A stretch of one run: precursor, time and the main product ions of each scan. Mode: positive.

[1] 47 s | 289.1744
100.0754/181 101.0601/271 110.0701/147 120.0819/173 129.1004/164 143.1188/233 144.0995/146 176.0799/164 178.0970/197 189.1240/373 214.0893/135 244.0931/219 271.1033/150 289.1754/999

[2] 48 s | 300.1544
107.0586/85 108.0679/250 144.1050/78 169.0617/94 182.0900/139 185.0822/486 186.0896/999 187.0923/119 204.0312/150 221.0583/619 222.0637/115 223.0550/176 241.0964/87 300.1561/165

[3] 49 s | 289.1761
100.0747/155 101.0584/218 120.0792/178 129.1026/146 136.0758/158 178.0926/149 184.0739/198 186.1219/151 189.1224/228 196.1078/159 228.0972/172 229.1019/151 244.0939/151 289.1752/999

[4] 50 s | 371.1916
129.1010/136 130.0466/164 140.1050/129 146.0928/240 167.0728/171 178.0900/122 200.1016/198 250.1256/146 252.1222/143 253.1249/172 279.1342/129 327.1937/123 369.1765/212 371.1895/999

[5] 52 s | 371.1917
129.1017/102 130.0861/125 136.0757/152 146.0911/127 148.0777/103 164.0682/156 187.1058/153 200.1028/250 208.1028/113 242.1125/141 268.1205/108 270.1289/110 354.1693/113 371.1905/999

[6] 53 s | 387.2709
112.0877/469 129.1029/438 140.0791/518 147.1157/479 157.1051/343 169.0939/397 211.1554/495 225.1661/999 229.1207/386 231.1723/611 288.2025/401 370.1394/378 385.1961/633 387.2676/888

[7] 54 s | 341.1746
101.0590/222 110.0724/370 120.0818/386 121.0844/209 130.0660/239 134.0596/212 156.0848/216 183.1094/243 196.1004/228 210.1254/267 211.1049/267 223.1063/363 238.1211/308 341.1764/999

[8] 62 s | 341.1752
116.0694/230 120.0799/238 124.0750/232 136.0755/274 153.0548/248 167.0730/288 196.0980/230 217.0457/307 223.1074/312 229.1580/235 241.1143/542 323.1640/320 339.1563/270 341.1803/999

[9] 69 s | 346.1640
110.0967/195 120.0791/303 129.1038/430 136.0777/292 167.0819/405 185.0801/218 256.1467/203 257.0962/261 284.0892/255 284.1320/247 285.1342/999 286.1366/259 326.0924/231 346.1687/650

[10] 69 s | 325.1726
111.0420/369 114.0546/480 120.0814/811 129.1014/547 136.0758/387 144.0792/534 155.0843/377 162.0911/356 209.1289/496 210.1128/999 225.1200/867 281.1476/372 323.1618/565 325.1725/656

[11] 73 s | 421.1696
101.0612/341 127.0319/299 128.0347/309 129.1021/420 136.0744/999 139.0328/363 148.0653/353 170.0744/296 171.0750/325 184.0309/396 189.0863/360 212.1062/388 249.1573/290 406.1158/469

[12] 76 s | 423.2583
120.0804/348 127.0320/390 129.1016/690 136.0755/999 137.0768/253 139.0315/240 140.0415/246 153.0624/233 156.0572/306 162.0546/267 168.0798/226 228.0776/278 250.1659/241 258.1603/261

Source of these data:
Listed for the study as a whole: Homo sapiens, Rattus norvegicus
Acquired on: maXis
Preparation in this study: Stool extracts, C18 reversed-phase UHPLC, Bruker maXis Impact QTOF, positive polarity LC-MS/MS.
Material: stool
Method: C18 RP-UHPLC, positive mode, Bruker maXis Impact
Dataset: Global Stool Dataset - C18-LC-MS/MS Positive polarity
